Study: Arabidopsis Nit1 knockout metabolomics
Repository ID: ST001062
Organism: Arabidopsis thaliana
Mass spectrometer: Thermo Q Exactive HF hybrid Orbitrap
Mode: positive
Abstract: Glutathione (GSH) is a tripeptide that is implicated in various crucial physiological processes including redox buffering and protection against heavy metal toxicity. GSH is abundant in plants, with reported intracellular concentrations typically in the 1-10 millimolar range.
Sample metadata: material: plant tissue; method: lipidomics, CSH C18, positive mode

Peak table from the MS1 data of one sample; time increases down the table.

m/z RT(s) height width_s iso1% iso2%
714.5085 284 5.0e8 3 44 11
808.5865 284 6.8e7 3 53 14
764.5447 284 5.4e7 3 46 13
575.5043 284 5.1e7 3 42 -
747.5184 284 1.5e7 3 44 11
130.1594 285 9.9e6 3 - -
740.5241 285 5.4e8 3 46 12
185.1275 285 5.5e6 3 - -
984.6636 285 5.5e6 3 54 20
770.5703 286 3.0e7 3 46 13
391.2849 286 7.0e6 18 - -
149.0236 286 1.9e7 10 - -
820.5947 287 1.4e7 3 54 15
784.5483 287 1.1e7 3 48 13
392.7785 287 7.5e6 3 51 -
280.1629 287 5.6e6 18 - -
399.3628 287 9.4e6 3 33 4
825.5500 287 8.8e6 2 51 15
149.0236 288 2.1e7 10 9 -
905.5078 289 5.7e6 3 77 42
702.5085 289 8.9e6 3 45 12
130.1593 290 1.4e7 13 - -
770.5711 292 7.4e7 3 47 13
551.5045 292 3.2e7 3 41 8
740.5468 292 2.2e7 3 41 10
723.5191 292 6.3e6 3 44 12
850.5974 293 6.9e6 4 54 16
946.6480 293 5.8e6 3 55 20
186.0584 293 1.0e7 11 - -
732.5556 294 7.3e7 6 45 11
796.5866 294 2.5e7 4 48 13
603.5356 294 8.2e6 3 44 9
880.5926 294 6.3e6 3 45 14
786.5739 294 5.8e6 2 54 13
279.1595 295 3.2e7 19 - -
205.0863 295 5.6e6 19 - -
577.5199 295 6.0e7 3 39 9
766.5601 295 5.2e7 3 46 12
749.5344 295 1.4e7 3 43 12
466.5352 296 1.5e7 3 40 6
